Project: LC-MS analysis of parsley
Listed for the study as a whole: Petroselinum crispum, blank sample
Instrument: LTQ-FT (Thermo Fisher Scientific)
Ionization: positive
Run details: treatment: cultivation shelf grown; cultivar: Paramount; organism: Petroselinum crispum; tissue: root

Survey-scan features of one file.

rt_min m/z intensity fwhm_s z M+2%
87.05 427.190 4.6e4 16 - -
87.05 325.227 4.5e4 9 - -
87.05 1125.381 3.7e4 11 - -
87.07 560.661 1.1e5 9 - -
87.07 728.464 7.4e4 21 - -
87.07 659.428 6.1e4 26 - -
87.07 832.664 5.8e4 26 - -
87.07 127.334 4.6e4 9 - -
87.10 425.284 1.0e5 23 - -
87.10 520.213 5.8e4 27 - -
87.10 1011.655 4.1e4 13 - -
87.12 480.492 1.2e5 26 - -
87.12 516.974 1.1e5 27 - -
87.12 450.505 9.4e4 27 - -
87.12 809.562 8.8e4 20 1 -
87.12 622.404 8.5e4 21 - -
87.12 816.544 8.4e4 20 - -
87.12 786.516 8.1e4 21 - -
87.12 713.436 6.6e4 15 - -
87.12 611.606 6.2e4 26 - -
87.12 518.962 6.2e4 28 - -
87.12 900.594 5.6e4 20 - -
87.12 359.736 5.6e4 30 - -
87.12 503.342 5.0e4 28 - -
87.12 699.514 4.9e4 27 - -
87.12 997.600 4.8e4 15 - -
87.12 522.226 4.7e4 17 - -
87.12 521.091 4.4e4 27 - -
87.12 481.242 4.4e4 25 - -
87.12 842.523 4.2e4 19 - -
87.12 1005.693 4.2e4 23 - -
87.12 1281.965 3.9e4 8 - -
87.12 728.538 3.8e4 20 - -
87.14 846.070 1.2e5 26 - -
87.14 847.066 1.1e5 27 - -
87.14 518.838 1.1e5 27 - -
87.14 1039.795 1.1e5 27 - -
87.14 425.289 1.0e5 11 - -
87.14 460.729 9.6e4 12 - -
87.14 1348.916 9.5e4 28 - -
87.14 517.967 9.5e4 26 - -
87.14 368.586 9.4e4 9 - -
87.14 517.346 9.3e4 24 - -
87.14 839.165 9.2e4 26 - -
87.14 325.227 8.6e4 17 - -
87.14 509.361 8.3e4 17 - -
87.14 629.399 8.0e4 24 - -
87.14 825.551 7.7e4 22 - -
87.14 516.233 7.6e4 24 - -
87.14 1155.817 7.4e4 16 1 -
87.14 845.077 7.0e4 26 - -
87.14 837.213 6.9e4 26 - -
87.14 840.145 6.8e4 27 - -
87.14 611.389 6.7e4 17 - -
87.14 694.499 6.7e4 23 - -
87.14 623.407 6.1e4 15 - -
87.14 480.706 5.9e4 28 - -
87.14 565.606 5.4e4 27 - -
87.14 709.451 4.2e4 21 - -
87.14 488.352 3.5e4 23 - -
87.14 359.237 3.4e4 13 - -
87.14 601.370 2.9e4 12 - -
87.16 394.921 1.2e5 11 - -
87.16 769.510 1.2e5 20 1 -
87.16 520.379 1.1e5 16 3 -
87.16 614.399 1.0e5 21 - -
87.16 658.425 1.0e5 23 - -
87.16 841.127 1.0e5 27 - -
87.16 610.568 9.6e4 23 - -
87.16 785.530 9.3e4 20 - -
87.16 731.523 8.5e4 23 - -
87.16 518.340 7.9e4 28 - -
87.16 750.987 7.9e4 24 - -
87.16 957.127 7.6e4 24 - -
87.16 691.124 7.5e4 12 - -
87.16 960.961 7.4e4 27 - -
87.16 564.719 7.1e4 26 - -
87.16 1118.871 6.9e4 27 - -
87.16 483.722 6.8e4 27 - -
87.16 521.382 6.4e4 19 - -
87.16 368.594 6.2e4 16 - -
87.16 516.727 5.8e4 27 - -
87.16 1252.871 5.7e4 19 - -
87.16 448.261 5.6e4 26 - -
87.16 1264.892 5.5e4 17 - -
87.16 327.495 5.5e4 23 - -
87.16 1101.734 5.2e4 19 1 -
87.16 561.161 5.0e4 11 - -
87.16 539.606 4.9e4 30 - -
87.16 583.392 4.6e4 15 - -
87.16 359.744 4.6e4 24 - -
87.16 269.795 4.0e4 8 - -
87.16 1271.885 3.8e4 12 - -
87.16 687.419 3.4e4 12 - -
87.19 804.557 1.2e5 24 1 -
87.19 481.779 1.2e5 24 - -
87.19 966.120 1.2e5 26 - -
87.19 727.461 9.7e4 24 - -
87.19 518.091 9.1e4 28 2 -
87.19 815.637 8.4e4 25 - -
87.19 932.663 8.3e4 12 - -
87.19 555.363 7.4e4 16 - -
87.19 933.654 6.7e4 16 - -
87.19 450.787 6.2e4 23 - -
87.19 670.713 5.9e4 28 - -
87.19 571.394 5.5e4 28 - -
87.19 527.074 5.1e4 12 - -
87.19 1093.847 5.1e4 26 - -
87.19 970.592 4.9e4 24 - -
87.19 584.389 4.9e4 11 - -
87.19 480.813 4.8e4 34 - -
87.19 269.804 4.7e4 26 - -
87.19 225.163 4.7e4 24 - -
87.19 425.307 4.3e4 7 - -
87.19 495.253 3.8e4 8 - -
87.19 411.304 3.8e4 13 - -
87.21 562.073 1.2e5 27 - -
87.21 481.135 1.2e5 27 - -
87.21 483.072 1.1e5 26 - -
87.21 615.792 1.0e5 27 - -
87.21 1343.883 1.0e5 26 - -
87.21 763.532 9.2e4 26 1 -
87.21 561.634 8.6e4 21 - -
87.21 671.965 8.3e4 27 2 -
87.21 526.356 7.2e4 26 - -
87.21 479.852 6.5e4 30 - -
87.21 681.502 6.3e4 11 - -
87.21 1057.804 6.2e4 22 - -
87.21 516.851 5.4e4 17 - -
87.21 559.887 5.3e4 27 - -
87.21 480.172 5.0e4 27 - -
87.21 339.211 5.0e4 27 - -
87.21 611.952 4.8e4 22 - -
87.21 558.584 4.0e4 27 - -
87.21 798.534 3.7e4 9 - -
87.21 302.211 3.6e4 22 - -
87.21 750.498 3.5e4 8 - -
87.23 921.452 1.2e5 16 - -
87.23 368.590 1.2e5 12 - -
87.23 460.736 1.2e5 16 - -
87.23 613.692 1.2e5 28 - -
87.23 482.101 1.2e5 24 - -
87.23 429.315 1.1e5 23 1 -
87.23 520.463 1.1e5 28 2 -
87.23 519.587 9.8e4 27 2 -
87.23 471.268 9.8e4 13 1 -
87.23 1353.995 9.6e4 27 - -
87.23 599.372 9.1e4 23 1 -
87.23 1454.014 8.4e4 19 1 69
87.23 857.668 8.0e4 33 - -
87.23 519.712 8.0e4 26 - -
87.23 1129.404 7.7e4 28 - -
87.23 225.164 7.7e4 22 - -
87.23 1253.874 7.1e4 13 - -
87.23 448.540 6.1e4 24 - -
87.23 604.476 5.7e4 23 - -
87.23 518.713 5.5e4 28 - -
87.23 791.552 5.4e4 26 - -
87.23 519.337 5.1e4 24 - -
87.23 745.467 4.9e4 26 - -
87.23 615.403 4.6e4 26 - -
87.23 450.223 4.5e4 23 - -
87.23 630.403 3.4e4 23 - -
87.23 585.405 3.4e4 26 - -
87.23 618.454 3.1e4 11 - -
87.25 425.296 1.2e5 26 - -
87.25 560.759 1.1e5 28 - -
87.25 520.338 1.1e5 27 - -
87.25 751.772 9.0e4 24 - -
87.25 883.585 8.5e4 21 - -
87.25 896.644 7.8e4 23 - -
87.25 963.534 7.7e4 24 - -
87.25 833.551 6.9e4 23 1 -
87.25 562.365 6.7e4 15 - -
87.25 562.512 6.3e4 24 - -
87.25 539.595 5.6e4 23 - -
87.25 787.521 5.3e4 11 - -
87.25 969.590 5.1e4 19 - -
87.25 1065.714 4.5e4 19 - -
87.25 1080.821 4.1e4 12 - -
87.25 833.667 3.6e4 27 - -
87.27 368.581 1.1e5 11 - -
87.27 460.723 1.0e5 22 - -
87.27 1040.799 9.6e4 24 1 -
87.27 519.962 8.6e4 27 - -
87.27 932.665 8.0e4 9 - -
87.27 374.232 6.4e4 11 - -
87.27 517.470 6.3e4 26 - -
87.27 387.232 6.3e4 13 - -
87.27 591.384 5.9e4 24 - -
87.27 1006.701 5.5e4 26 - -
87.27 841.521 5.5e4 24 - -
87.27 710.476 5.4e4 21 - -
87.27 1265.898 5.3e4 16 - -
87.27 559.452 5.1e4 15 - -
87.27 797.530 5.1e4 20 - -
87.27 714.439 4.6e4 23 - -
87.27 615.457 4.3e4 9 - -
87.27 1281.966 3.7e4 7 - -
87.30 266.190 8.5e4 19 - -
87.30 856.567 5.0e4 17 - -
87.30 467.322 4.9e4 24 - -
87.30 857.571 4.8e4 11 - -
87.30 745.544 4.6e4 28 - -
87.30 838.653 4.3e4 14 - -
87.30 327.488 3.5e4 7 - -
87.30 518.215 3.3e4 8 - -
87.32 285.204 8.4e4 24 - -
87.32 369.221 4.2e4 29 - -
87.32 1058.804 4.0e4 20 - -
87.34 856.664 1.2e5 31 - -
87.34 374.233 9.1e4 11 - -
87.34 816.641 5.0e4 14 - -
87.34 327.271 3.8e4 12 - -
87.34 515.864 3.2e4 11 - -
87.34 1282.960 3.0e4 8 - -
87.36 398.248 1.2e5 7 - -
87.36 921.431 6.8e4 11 - -
87.36 259.169 5.9e4 10 - -
87.39 863.548 7.0e4 11 1 -
87.39 368.590 5.7e4 8 - -
87.39 410.253 5.3e4 6 - -
87.39 319.190 3.4e4 6 - -
87.39 655.477 2.8e4 7 - -
87.43 259.169 6.7e4 9 - -
87.43 327.271 3.5e4 9 - -
87.46 319.190 3.4e4 11 - -
87.48 468.259 6.1e4 23 1 -
87.48 851.419 3.4e4 14 1 -
87.51 410.254 5.3e4 9 - -
87.51 779.397 3.1e4 11 - -
87.56 696.301 5.4e4 16 1 -
87.56 259.169 3.3e4 7 - -
87.59 614.281 3.9e4 17 - -
87.59 552.856 3.5e4 17 - -
87.61 923.441 4.4e4 16 1 -
87.61 918.485 3.2e4 18 1 -
87.64 473.214 5.9e4 27 - -
87.64 489.188 3.1e4 23 1 -
87.73 327.271 3.7e4 19 - -
87.88 614.319 3.7e4 16 - -
87.91 552.889 3.5e4 14 - -
87.94 998.454 5.6e4 20 1 29
87.94 552.879 3.3e4 12 - -
87.97 856.439 2.9e4 20 - -
87.99 552.905 3.0e4 8 - -
88.02 801.385 3.1e4 15 1 -
88.05 473.253 5.9e4 22 1 -
88.05 643.363 3.7e4 22 1 -
88.05 647.279 3.2e4 17 2 -
88.08 441.188 7.2e4 31 1 -
88.08 552.867 3.3e4 12 - -
88.10 691.108 3.7e4 37 - -
88.10 401.189 2.9e4 17 - -
88.13 457.162 6.7e4 33 1 -
88.13 859.388 5.4e4 27 1 20
88.19 875.362 3.8e4 29 - -
88.21 614.309 4.1e4 12 - -
88.21 691.093 3.5e4 17 - -
88.21 552.879 3.2e4 9 - -
88.28 614.322 4.4e4 29 - -
88.28 552.889 3.6e4 16 - -
88.43 327.271 3.5e4 37 - -
88.50 691.122 3.1e4 16 - -
88.53 614.332 3.6e4 20 - -
88.53 552.900 2.9e4 20 - -
88.63 552.880 3.1e4 14 - -
88.66 614.311 3.8e4 12 - -
88.66 691.091 3.0e4 14 - -
88.70 327.271 4.0e4 58 - -
88.79 552.873 2.9e4 11 - -
88.82 473.253 1.1e5 19 1 -
88.85 614.318 3.8e4 11 - -
88.85 552.887 3.5e4 25 - -
88.85 691.099 3.3e4 8 - -
88.89 277.143 3.0e4 21 1 -
88.95 614.279 3.7e4 10 - -
88.95 552.852 3.3e4 21 - -
88.98 614.286 3.9e4 11 - -
88.98 691.064 3.3e4 6 - -
89.05 614.333 2.9e4 10 - -
89.08 619.410 3.6e4 18 - -
89.08 691.088 3.3e4 14 - -
89.14 614.293 4.2e4 13 - -
89.14 691.078 3.4e4 16 - -
89.20 506.324 4.0e4 25 1 -
89.29 614.317 4.8e4 12 - -
89.29 691.102 3.9e4 14 - -
89.29 552.887 3.8e4 12 - -
89.37 344.222 5.3e4 19 - -
89.40 498.346 4.3e4 14 1 -
89.43 614.298 3.7e4 9 - -
89.43 691.080 3.4e4 12 - -
89.43 552.870 3.2e4 5 - -
89.49 691.123 3.1e4 10 - -
89.51 808.625 8.0e4 49 1 15
89.57 614.314 4.2e4 21 - -
89.60 327.271 4.3e4 15 - -
89.66 614.329 4.1e4 28 - -
89.77 691.090 3.6e4 11 - -
89.90 552.866 3.4e4 14 - -
89.92 614.292 4.3e4 24 - -
89.95 691.075 3.7e4 20 - -
89.98 552.863 3.7e4 37 - -
90.03 614.283 3.8e4 15 - -
90.06 401.196 3.2e4 11 - -
90.17 614.316 3.3e4 11 - -
90.19 808.421 7.7e4 20 1 11
90.19 552.875 3.9e4 8 - -
90.36 614.283 2.9e4 22 - -
90.45 691.084 3.7e4 8 - -
90.47 614.295 5.3e4 10 - -
90.47 691.075 4.7e4 8 - -
90.47 552.868 4.4e4 12 - -
90.47 302.211 3.5e4 25 1 -
90.47 789.804 2.9e4 8 - -
90.55 789.827 3.0e4 56 - -
90.58 614.317 5.6e4 11 - -
90.58 834.640 5.4e4 28 1 -
90.58 552.887 4.5e4 25 - -
90.61 691.113 4.0e4 15 - -
90.64 193.085 3.8e4 27 - -
90.66 473.253 4.4e4 38 1 -
90.66 502.617 3.4e4 20 - -
90.69 691.090 4.9e4 22 - -
90.69 552.880 4.9e4 16 - -
90.69 193.086 4.8e4 20 - -
90.72 614.304 5.9e4 23 - -
90.75 614.310 4.7e4 17 - -
90.78 691.101 4.9e4 58 - -
90.78 552.874 3.6e4 34 - -
90.84 838.430 8.9e4 19 1 14
90.87 327.271 4.2e4 50 1 -
90.93 691.074 2.9e4 14 - -
91.10 282.279 3.2e4 29 1 -
91.27 617.431 7.4e4 19 1 10
91.41 614.295 4.1e4 13 - -
91.41 552.867 3.3e4 13 - -
91.52 614.275 3.0e4 12 - -
91.55 691.063 3.2e4 18 - -
91.58 619.411 4.8e4 24 1 -
91.62 614.282 3.5e4 12 - -
91.62 552.856 3.0e4 14 - -
91.74 614.312 4.0e4 13 - -
91.74 691.090 3.5e4 15 - -
91.84 614.301 3.7e4 15 - -
91.84 552.872 3.1e4 19 - -
91.93 282.279 3.2e4 25 1 -
91.96 614.277 3.4e4 10 - -
91.96 691.059 2.8e4 8 - -
92.06 614.319 4.1e4 10 - -
92.13 614.307 3.9e4 18 - -
92.13 691.087 3.3e4 14 - -
92.16 552.872 3.4e4 10 - -
92.30 614.291 3.1e4 25 - -
92.30 552.861 3.0e4 10 - -
92.34 614.280 4.4e4 14 - -
92.34 691.071 3.1e4 17 - -
92.37 552.851 3.7e4 12 - -
92.41 327.271 5.3e4 107 1 -
92.61 614.320 3.7e4 16 - -
92.61 691.106 3.3e4 16 - -
92.61 552.889 3.1e4 18 - -
92.68 674.518 5.6e4 20 1 9
92.81 691.075 3.0e4 16 - -
92.81 552.862 2.9e4 14 - -
92.85 474.379 4.1e4 25 1 -
92.85 614.294 3.6e4 19 - -
92.85 552.871 3.2e4 40 - -
92.85 386.232 2.9e4 17 - -
92.91 614.318 3.5e4 13 - -
92.91 552.886 3.2e4 36 - -
92.94 614.310 3.9e4 9 - -
92.94 691.101 3.2e4 11 - -
92.94 552.879 3.1e4 19 - -
93.03 552.859 2.8e4 9 - -
93.14 619.411 5.8e4 21 1 8
93.23 617.431 6.0e4 18 1 10
93.39 691.062 3.0e4 9 - -
93.42 824.416 6.0e4 24 1 17
93.48 614.273 3.3e4 18 - -
93.51 552.865 3.7e4 14 - -
93.51 691.077 3.6e4 11 - -
93.54 614.293 4.4e4 13 - -
93.57 413.157 5.8e4 24 1 -
93.57 193.086 4.1e4 16 1 -
93.60 614.311 4.2e4 9 - -
93.60 193.085 3.1e4 16 1 -
93.63 429.131 6.5e4 22 - -
93.63 552.882 3.6e4 9 - -
93.72 614.284 4.4e4 13 - -
93.72 552.859 3.7e4 13 - -
93.72 691.061 3.5e4 7 - -
93.85 827.385 8.8e4 20 1 10
93.92 614.315 4.3e4 17 - -
93.92 691.104 3.6e4 12 - -
93.92 552.885 3.5e4 17 - -
93.99 619.411 6.4e4 23 1 -
94.02 391.263 3.4e4 19 1 -
94.02 691.096 3.3e4 23 - -
